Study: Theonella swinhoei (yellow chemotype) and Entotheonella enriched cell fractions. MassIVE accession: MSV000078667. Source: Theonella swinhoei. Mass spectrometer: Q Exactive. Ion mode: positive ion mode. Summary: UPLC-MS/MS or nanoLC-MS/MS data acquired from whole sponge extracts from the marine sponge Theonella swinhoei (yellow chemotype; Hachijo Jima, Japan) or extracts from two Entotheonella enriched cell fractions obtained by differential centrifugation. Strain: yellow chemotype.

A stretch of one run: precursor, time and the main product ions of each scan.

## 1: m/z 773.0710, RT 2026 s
# Minor (<15%)
107.086, 108.086, 109.102, 118.095, 119.086, 121.102, 123.117, 131.071, 169.026, 173.060, 177.112, 227.200, 233.175, 283.263, 285.009, 297.217, 301.061, 308.267, 313.186, 323.258, 383.276, 495.321
# Major (>15%)
113.060, 115.076, 117.091, 125.000, 133.086, 149.023, 157.122, 175.133, 255.232, 299.062, 300.062, 307.263, 309.279, 382.234

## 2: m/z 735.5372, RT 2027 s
# Minor (<15%)
103.076, 107.086, 108.086, 120.038, 121.101, 123.117, 130.159, 134.089, 142.051, 167.034, 173.059, 195.041, 213.052, 227.200, 257.077, 283.263, 285.008, 301.059, 309.279
# Major (>15%)
105.034, 109.102, 113.060, 115.076, 117.091, 119.086, 125.000, 133.086, 149.023, 151.016, 157.122, 169.026, 175.133, 177.112, 299.062, 300.062, 307.263

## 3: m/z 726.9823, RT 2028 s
# Minor (<15%)
103.076, 107.086, 119.086, 121.101, 123.117, 131.071, 157.122, 171.138, 173.060, 175.133, 227.201, 255.232, 259.170, 285.008, 301.060, 309.279, 389.251, 413.267, 447.292, 505.335, 563.377
# Major (>15%)
101.060, 105.034, 109.102, 113.060, 115.076, 117.091, 125.000, 133.086, 149.023, 151.015, 169.026, 177.112, 299.062, 300.062, 307.263

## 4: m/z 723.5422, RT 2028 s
# Minor (<15%)
101.097, 103.076, 105.070, 107.086, 108.086, 118.095, 119.086, 121.102, 123.117, 125.000, 131.071, 135.117, 150.027, 167.034, 173.060, 177.112, 283.263, 285.008, 301.060, 308.266, 309.279
# Major (>15%)
101.060, 105.034, 109.102, 113.060, 115.076, 117.091, 133.086, 149.023, 157.122, 175.133, 227.201, 233.175, 299.062, 300.062, 307.263

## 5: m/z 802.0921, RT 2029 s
# Minor (<15%)
119.086, 121.101, 123.117, 125.000, 143.107, 150.027, 159.138, 167.034, 172.141, 173.060, 175.075, 177.112, 233.174, 283.029, 285.009, 300.062, 301.060, 301.141, 309.279, 323.257, 382.234, 799.638
# Major (>15%)
113.060, 115.076, 117.091, 133.086, 149.023, 157.122, 171.138, 175.133, 199.169, 200.173, 227.200, 299.061, 307.263, 413.267

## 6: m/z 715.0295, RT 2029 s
# Minor (<15%)
99.081, 101.060, 101.096, 103.076, 105.034, 108.086, 109.102, 120.038, 143.107, 147.101, 149.023, 151.016, 157.122, 169.026, 172.141, 177.112, 195.042, 200.173, 213.052, 228.204, 233.174, 255.231, 300.062, 301.060, 307.263, 413.267
# Major (>15%)
113.060, 115.076, 117.091, 125.000, 133.086, 171.138, 175.133, 199.169, 227.200, 299.061

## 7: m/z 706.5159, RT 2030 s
# Minor (<15%)
98.985, 99.045, 108.086, 109.102, 121.065, 121.101, 123.117, 151.016, 209.117, 213.052, 227.201, 257.078, 285.010, 293.174, 301.060, 359.028, 530.225, 573.244
# Major (>15%)
99.081, 101.060, 105.034, 113.060, 115.076, 117.091, 125.000, 133.086, 149.023, 157.122, 169.026, 175.133, 177.113, 237.112, 259.169, 299.062, 300.062, 307.263

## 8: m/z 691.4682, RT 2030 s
# Minor (<15%)
97.102, 99.045, 103.076, 107.086, 120.038, 121.101, 123.117, 131.071, 142.051, 173.059, 195.042, 213.052, 227.201, 237.112, 257.078, 259.170, 283.263, 285.009, 301.060, 308.267
# Major (>15%)
101.060, 105.034, 109.102, 113.060, 115.076, 117.091, 119.086, 125.000, 133.086, 149.023, 151.016, 169.026, 177.112, 299.062, 300.062, 307.263

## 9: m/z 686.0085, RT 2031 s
# Minor (<15%)
99.045, 101.097, 103.076, 107.086, 108.086, 119.086, 121.101, 123.117, 177.113, 233.175, 301.061, 309.278, 382.292
# Major (>15%)
95.086, 97.065, 99.081, 101.060, 105.034, 109.102, 113.060, 115.076, 117.091, 125.000, 133.086, 149.023, 157.122, 169.026, 175.133, 227.200, 255.232, 256.235, 285.009, 299.061, 300.062, 307.263, 359.028

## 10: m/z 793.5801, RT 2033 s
# Minor (<15%)
121.101, 123.117, 130.159, 157.122, 173.060, 175.076, 177.112, 213.053, 227.200, 257.078, 281.051, 283.028, 285.008, 297.217, 301.060, 307.110, 308.265, 309.278, 323.257, 325.213, 383.236, 419.234, 495.318
# Major (>15%)
113.060, 115.076, 117.091, 125.000, 133.086, 149.023, 169.026, 175.133, 299.062, 300.062, 307.263, 363.172, 382.234

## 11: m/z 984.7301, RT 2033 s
# Minor (<15%)
169.101, 546.439, 564.447, 598.539
# Major (>15%)
157.122, 167.070, 173.060, 175.076, 175.133, 177.113, 184.073, 239.127, 285.011, 299.061, 300.062, 301.059, 307.262, 430.351, 458.383, 502.410, 518.402, 536.416, 580.439, 608.478, 624.467, 652.496, 660.579, 685.441, 704.604, 748.632, 792.656, 793.660, 836.685, 880.711, 924.731, 968.759

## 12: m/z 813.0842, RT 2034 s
# Minor (<15%)
121.101, 127.112, 167.034, 177.112, 233.175, 281.051, 359.029, 389.251, 616.550, 660.579, 793.661, 795.543, 810.671
# Major (>15%)
113.060, 115.076, 117.091, 133.086, 149.023, 157.122, 173.060, 175.133, 227.201, 255.231, 285.009, 299.062, 300.062, 301.060, 307.263, 309.278, 447.293, 505.334, 563.375, 621.419, 679.460, 737.500, 792.658

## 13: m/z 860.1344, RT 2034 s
# Minor (<15%)
119.086, 121.101, 123.117, 131.070, 149.096, 159.138, 167.070, 169.101, 176.137, 184.073, 195.082, 217.085, 235.096, 255.232, 283.263, 285.009, 285.241, 301.060, 323.257, 359.028, 467.347, 470.417
# Major (>15%)
133.086, 149.023, 157.122, 173.060, 175.075, 175.133, 177.112, 227.200, 233.175, 299.061, 300.062, 307.263, 469.415, 558.365

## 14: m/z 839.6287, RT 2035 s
# Minor (<15%)
119.086, 121.065, 121.101, 123.117, 175.076, 177.112, 255.232, 285.008, 323.257, 355.069, 389.250, 447.291, 515.356, 622.423, 639.349
# Major (>15%)
117.091, 125.000, 133.086, 149.023, 157.122, 169.026, 173.060, 175.133, 227.200, 233.174, 299.062, 300.062, 301.059, 307.263, 505.333, 563.378, 577.393, 621.418, 679.460, 737.501, 795.547

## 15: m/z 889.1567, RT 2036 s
# Minor (<15%)
143.107, 149.024, 149.060, 157.122, 159.138, 167.070, 169.101, 171.138, 173.060, 173.117, 175.076, 176.136, 177.112, 195.082, 199.169, 227.200, 233.175, 283.029, 284.266, 285.009, 299.062, 300.062, 301.060, 307.262, 323.257, 359.028, 549.208, 564.226, 645.297, 701.363, 702.367, 737.502, 757.428
# Major (>15%)
133.086, 175.133, 283.263

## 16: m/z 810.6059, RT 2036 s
# Minor (<15%)
127.112, 175.076, 285.009, 360.310, 414.357, 448.364, 458.383, 572.524, 598.539, 617.553, 661.582, 748.630
# Major (>15%)
113.060, 115.076, 117.091, 133.086, 149.023, 157.122, 173.060, 175.133, 177.112, 227.200, 233.175, 255.231, 299.062, 300.062, 301.060, 307.263, 404.337, 432.367, 476.394, 616.550, 660.577, 704.603, 792.656, 793.658

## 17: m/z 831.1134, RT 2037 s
# Minor (<15%)
118.095, 123.117, 167.070, 175.075, 177.112, 195.082, 200.173, 227.200, 284.267, 285.008, 301.060, 323.259, 355.070, 359.028, 389.160, 427.304, 440.411, 645.299, 701.366, 810.654, 828.669
# Major (>15%)
115.076, 117.091, 133.086, 149.023, 157.122, 171.138, 173.060, 175.133, 199.169, 233.174, 283.263, 299.061, 300.062, 307.263, 340.321

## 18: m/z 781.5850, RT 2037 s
# Minor (<15%)
149.023, 157.122, 300.062, 386.326, 404.336, 457.445, 500.467, 526.483, 544.494, 562.431, 677.574
# Major (>15%)
113.060, 115.076, 117.091, 133.086, 171.138, 175.133, 199.169, 254.248, 299.062, 307.263, 382.235, 430.353, 448.363, 456.441, 492.390, 536.416, 580.442, 588.520, 610.454, 632.546, 676.572, 720.598, 721.602, 764.624, 765.628

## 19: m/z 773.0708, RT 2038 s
# Minor (<15%)
109.102, 121.102, 123.117, 131.070, 147.102, 149.023, 169.026, 173.060, 175.076, 177.113, 185.129, 227.200, 233.175, 285.008, 297.216, 298.213, 301.060, 309.278, 313.187, 325.211, 383.278, 384.222, 495.316, 756.550
# Major (>15%)
113.060, 115.076, 117.091, 125.000, 133.086, 157.122, 175.133, 255.231, 299.061, 300.062, 307.263, 382.234

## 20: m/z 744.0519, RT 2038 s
# Minor (<15%)
103.076, 107.086, 108.086, 109.102, 118.095, 119.086, 121.101, 123.117, 125.000, 147.102, 150.027, 167.034, 167.056, 173.060, 177.112, 233.174, 255.232, 281.051, 285.008, 301.060, 301.145, 309.278, 359.028
# Major (>15%)
105.034, 113.060, 115.076, 117.091, 133.086, 149.023, 157.122, 175.133, 227.201, 269.247, 299.062, 300.062, 307.263

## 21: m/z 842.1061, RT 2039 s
# Minor (<15%)
119.086, 121.065, 123.117, 157.122, 167.071, 173.060, 177.113, 191.144, 227.200, 233.174, 255.232, 285.009, 300.062, 301.060, 307.263, 389.251, 447.293, 505.336, 515.354, 563.376, 578.397, 622.421, 639.348, 654.477, 679.460, 737.503, 795.542
# Major (>15%)
117.091, 133.086, 149.023, 171.138, 175.133, 199.169, 299.062, 577.393, 621.419

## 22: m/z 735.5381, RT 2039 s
# Minor (<15%)
103.076, 107.086, 108.086, 120.038, 121.101, 123.117, 142.051, 150.027, 167.034, 173.059, 195.041, 213.052, 227.200, 257.078, 285.008, 308.266, 309.278
# Major (>15%)
105.034, 109.102, 113.060, 115.076, 117.091, 119.086, 125.000, 130.159, 133.086, 149.023, 151.016, 157.122, 169.026, 175.133, 177.112, 299.061, 300.062, 301.059, 307.263

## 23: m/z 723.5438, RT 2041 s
# Minor (<15%)
101.097, 103.076, 107.086, 118.095, 119.086, 121.101, 123.117, 125.000, 131.070, 135.117, 147.101, 150.027, 173.060, 177.112, 227.200, 233.174, 285.008, 308.266, 323.257, 721.479
# Major (>15%)
101.060, 105.034, 108.086, 109.101, 113.060, 115.076, 117.091, 133.086, 149.023, 157.122, 175.133, 299.061, 300.062, 301.060, 307.263, 309.278

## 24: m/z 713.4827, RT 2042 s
# Minor (<15%)
99.081, 101.060, 105.034, 109.102, 120.038, 142.051, 143.107, 150.027, 157.122, 164.064, 172.141, 175.133, 177.112, 195.042, 200.173, 213.052, 255.232, 257.078, 300.062, 301.059, 301.104, 301.141, 307.263, 413.266
# Major (>15%)
113.060, 115.076, 117.091, 125.000, 133.086, 149.023, 151.016, 169.026, 171.138, 199.169, 227.200, 299.062

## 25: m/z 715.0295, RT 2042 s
# Minor (<15%)
99.081, 103.076, 105.034, 109.101, 120.038, 142.051, 143.107, 149.023, 157.122, 172.141, 177.112, 195.041, 200.172, 213.052, 228.204, 233.174, 257.078, 300.062, 301.059, 301.141, 307.263, 309.278
# Major (>15%)
101.060, 113.060, 115.076, 117.091, 125.000, 133.086, 151.015, 169.026, 171.138, 175.133, 199.169, 227.200, 299.061, 413.266

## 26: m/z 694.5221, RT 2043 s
# Minor (<15%)
97.065, 119.086, 360.311, 448.363, 522.401, 544.494
# Major (>15%)
99.081, 101.060, 105.034, 109.102, 113.060, 115.076, 117.091, 125.000, 133.086, 149.023, 151.016, 157.122, 169.026, 171.138, 175.133, 177.112, 199.169, 227.200, 254.248, 299.062, 300.062, 307.263, 456.441, 492.389, 500.467, 531.196, 588.519, 632.546, 676.572, 677.575

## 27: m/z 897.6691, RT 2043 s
# Minor (<15%)
149.023, 159.138, 177.112, 301.060, 386.325, 448.363, 458.386, 466.460, 474.379, 492.390, 520.419, 536.417, 572.521, 617.557, 895.598
# Major (>15%)
133.086, 157.122, 173.060, 175.133, 233.175, 299.062, 300.062, 307.263, 430.351, 616.551, 660.578, 661.581, 704.604, 705.606, 748.629, 749.630, 792.657, 793.658, 836.681, 880.709, 881.711

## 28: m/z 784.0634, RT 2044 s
# Minor (<15%)
447.292, 505.334, 563.370
# Major (>15%)
113.060, 115.076, 117.091, 133.086, 149.023, 171.138, 175.133, 199.169, 227.200, 254.248, 299.062, 300.062, 301.060, 307.263, 382.234, 386.326, 430.353, 448.361, 456.441, 492.390, 536.416, 544.493, 580.442, 581.446, 588.520, 610.454, 632.546, 676.573, 720.598, 721.601, 764.624, 765.627, 766.630

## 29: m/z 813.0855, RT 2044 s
# Minor (<15%)
127.112, 167.034, 177.112, 233.175, 281.050, 389.250, 448.362, 476.395, 616.552, 660.578, 704.606, 737.503, 795.542
# Major (>15%)
113.060, 115.076, 117.091, 133.086, 149.023, 157.122, 173.060, 175.133, 227.200, 255.232, 285.008, 299.062, 300.062, 301.060, 307.263, 447.292, 505.334, 563.376, 621.418, 679.461, 792.656, 793.658, 810.666

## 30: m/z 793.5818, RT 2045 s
# Minor (<15%)
121.102, 130.159, 147.076, 157.122, 173.060, 177.112, 213.053, 227.201, 281.050, 285.009, 297.217, 298.214, 301.059, 308.266, 313.187, 325.211, 364.175, 383.237, 384.224, 496.321
# Major (>15%)
113.060, 115.076, 117.091, 125.000, 133.086, 149.023, 169.026, 175.133, 299.062, 300.062, 307.109, 307.263, 363.172, 382.233, 419.234, 495.318

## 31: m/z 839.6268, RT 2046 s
# Minor (<15%)
121.065, 159.138, 167.070, 175.075, 177.112, 213.052, 255.232, 301.061, 323.258, 355.070, 447.291, 499.192, 505.333, 563.376, 578.396, 679.462, 737.505, 795.547
# Major (>15%)
117.091, 125.000, 133.086, 149.023, 157.122, 169.026, 173.060, 175.133, 227.200, 233.174, 285.009, 299.062, 300.062, 307.262, 515.355, 577.392, 621.418, 639.348

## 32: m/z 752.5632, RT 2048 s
# Minor (<15%)
105.070, 107.086, 119.086, 121.101, 123.117, 131.071, 135.117, 147.101, 169.026, 173.060, 184.073, 227.200, 233.174, 255.231, 281.050, 285.008, 308.266, 309.277
# Major (>15%)
105.034, 108.086, 109.101, 113.060, 115.076, 117.091, 121.065, 125.000, 133.086, 149.023, 157.122, 175.133, 177.113, 299.061, 300.062, 301.059, 307.263, 533.366

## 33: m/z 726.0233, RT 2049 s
# Minor (<15%)
107.086, 119.086, 121.101, 123.117, 130.159, 151.016, 157.122, 169.026, 173.059, 227.200, 255.232, 269.247, 281.050, 285.008, 389.251, 447.292, 505.335, 563.376, 621.417
# Major (>15%)
101.060, 105.034, 109.102, 113.060, 115.076, 117.091, 125.000, 133.086, 149.023, 175.133, 177.112, 259.169, 299.062, 300.062, 301.060, 307.263, 309.278

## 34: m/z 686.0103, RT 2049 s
# Minor (<15%)
103.076, 108.086, 119.086, 121.101, 123.117, 151.016, 167.056, 225.043, 233.174, 256.235, 309.278, 360.029
# Major (>15%)
95.086, 97.065, 99.081, 101.060, 105.034, 109.102, 113.060, 115.076, 117.091, 125.000, 133.086, 149.023, 157.122, 169.026, 175.133, 177.112, 227.200, 255.232, 285.009, 299.062, 300.062, 301.060, 307.263, 359.028

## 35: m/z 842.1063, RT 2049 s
# Minor (<15%)
157.122, 167.071, 175.076, 177.112, 283.262, 285.009, 355.071, 359.027, 622.423, 654.482
# Major (>15%)
117.091, 133.086, 143.107, 149.023, 171.138, 173.060, 175.133, 199.169, 227.200, 255.231, 299.062, 300.062, 301.060, 307.263, 389.250, 447.293, 505.334, 515.355, 563.377, 577.392, 578.395, 621.418, 639.347, 679.457, 737.501, 795.544

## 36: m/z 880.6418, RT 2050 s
# Minor (<15%)
123.117, 134.089, 151.112, 157.122, 167.070, 169.101, 175.076, 184.073, 195.081, 227.200, 233.176, 255.232, 257.079, 281.051, 283.028, 285.008, 301.059, 307.110, 309.278, 323.259, 355.069, 359.027, 419.234, 763.379
# Major (>15%)
125.000, 133.086, 149.023, 169.026, 173.060, 175.133, 177.112, 213.052, 299.062, 300.062, 307.263, 363.172

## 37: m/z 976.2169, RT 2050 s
# Minor (<15%)
149.096, 151.075, 151.111, 153.091, 173.132, 179.107, 185.096, 211.148, 213.091, 219.101, 227.200, 239.127, 241.143, 259.169, 264.064, 285.112, 301.058, 340.320, 359.028, 911.627
# Major (>15%)
149.023, 149.060, 157.122, 167.070, 169.101, 173.060, 175.075, 175.133, 177.113, 195.081, 233.174, 283.263, 285.010, 299.062, 300.062, 307.263

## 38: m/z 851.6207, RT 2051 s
# Minor (<15%)
119.086, 121.101, 123.117, 135.081, 167.070, 175.076, 177.112, 195.081, 199.169, 227.200, 233.175, 255.232, 281.050, 283.029, 283.263, 308.265, 323.258, 355.070, 359.028, 363.172, 616.550, 748.628, 792.654
# Major (>15%)
133.086, 149.023, 157.122, 173.060, 175.133, 285.008, 299.061, 300.062, 301.060, 307.263, 660.577, 704.603, 836.681

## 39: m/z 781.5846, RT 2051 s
# Minor (<15%)
149.023, 157.122, 227.200, 456.441, 474.379, 495.319, 518.405, 526.483
# Major (>15%)
113.060, 115.076, 117.091, 133.086, 171.138, 175.133, 199.169, 254.247, 299.062, 300.062, 307.263, 382.234, 386.326, 430.353, 448.363, 492.389, 500.467, 536.416, 544.494, 580.442, 588.520, 610.455, 632.545, 676.572, 720.598, 721.601, 764.624, 765.627

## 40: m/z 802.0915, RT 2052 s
# Minor (<15%)
113.060, 115.076, 119.086, 125.000, 143.107, 147.102, 149.023, 157.122, 172.141, 173.060, 175.075, 175.133, 177.112, 200.173, 233.175, 255.232, 285.008, 285.269, 297.217, 300.062, 301.060, 301.140, 307.263, 323.256, 359.026, 382.234, 383.238, 413.266
# Major (>15%)
117.091, 133.086, 171.138, 199.169, 227.200, 283.263, 284.266, 299.061
